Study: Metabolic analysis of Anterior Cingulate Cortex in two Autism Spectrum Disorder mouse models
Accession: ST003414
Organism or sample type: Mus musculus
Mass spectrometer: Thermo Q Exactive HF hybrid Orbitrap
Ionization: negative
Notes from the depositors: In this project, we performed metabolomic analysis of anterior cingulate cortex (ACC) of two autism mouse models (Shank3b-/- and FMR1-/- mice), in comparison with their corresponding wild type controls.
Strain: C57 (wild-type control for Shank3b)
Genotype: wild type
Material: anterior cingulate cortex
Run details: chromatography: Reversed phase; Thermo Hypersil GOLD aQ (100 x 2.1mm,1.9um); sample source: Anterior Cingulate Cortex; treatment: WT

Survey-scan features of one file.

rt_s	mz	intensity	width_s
147	211.929	1.4e5	210
147	546.886	1.0e5	66
147	116.907	1.8e5	2
147	234.913	1.7e5	2
148	220.961	4.3e5	282
148	124.041	2.5e5	426
148	116.953	2.0e5	6
148	217.004	8.2e5	311
148	121.030	6.7e5	13
148	101.061	6.3e5	37
148	174.955	4.9e5	277
148	234.962	1.3e5	262
148	177.969	9.9e5	301
149	116.905	1.9e5	2
149	371.921	7.5e5	283
150	235.913	1.6e5	2
151	234.908	1.5e5	4
152	412.934	3.7e5	275
152	410.939	3.1e5	264
152	237.978	2.2e5	97
152	411.937	5.1e5	279
152	446.906	1.2e5	180
153	116.951	1.7e5	2
154	368.928	6.3e5	280
154	373.918	1.2e5	143
154	211.920	4.3e5	302
154	116.931	1.9e5	6
154	235.904	1.5e5	2
155	236.042	2.7e5	4
155	235.985	2.5e5	48
155	235.988	2.4e5	305
155	372.919	1.9e5	181
155	234.990	1.6e5	50
157	166.051	1.7e5	14
157	116.952	1.9e5	5
157	235.043	1.7e5	5
158	116.933	1.3e5	14
158	235.909	3.0e5	11
158	116.906	2.0e5	2
158	234.912	1.9e5	11
158	236.036	1.8e5	2
158	235.905	2.2e5	2
159	116.951	2.0e5	1
159	190.986	1.9e5	403
160	271.941	9.9e5	314
160	476.094	3.1e5	15
160	116.922	2.7e5	1
160	449.899	1.6e5	67
161	236.040	2.9e5	8
161	116.952	2.0e5	7
161	235.042	1.8e5	6
162	207.953	1.1e5	318
162	208.951	5.7e5	356
162	448.901	3.0e5	201
163	116.907	2.0e5	3
163	116.953	1.4e5	3
165	287.995	3.9e5	289
165	447.904	3.0e5	181
165	116.931	2.8e5	6
165	236.036	2.3e5	3
165	235.038	1.4e5	3
166	116.906	2.0e5	3
167	236.038	2.8e5	6
167	116.951	2.0e5	6
167	235.040	1.7e5	7
168	235.905	1.9e5	2
170	235.912	2.3e5	1
170	116.907	1.5e5	1
171	229.930	2.2e5	245
171	116.933	1.7e5	11
171	234.866	1.2e5	200
173	245.984	1.8e5	302
173	116.931	2.1e5	2
173	410.828	1.2e5	225
174	235.041	1.8e5	16
174	116.951	1.8e5	2
174	236.040	2.8e5	17
175	233.868	5.8e5	289
175	232.870	3.0e5	290
175	116.907	2.0e5	4
175	409.830	1.2e5	215
177	116.952	2.5e5	6
177	158.894	2.5e5	244
178	116.931	2.7e5	4
178	235.039	1.5e5	3
178	116.905	2.3e5	3
178	143.072	2.2e5	593
178	236.043	1.7e5	2
178	267.157	1.5e5	2
179	116.907	2.4e5	2
180	266.999	1.9e5	3
180	267.152	2.6e5	5
180	118.933	1.5e5	345
181	235.906	2.3e5	2
181	266.992	2.2e5	2
181	234.908	1.4e5	2
181	116.906	2.2e5	2
182	116.952	2.4e5	6
183	116.932	2.0e5	7
183	266.999	1.7e5	2
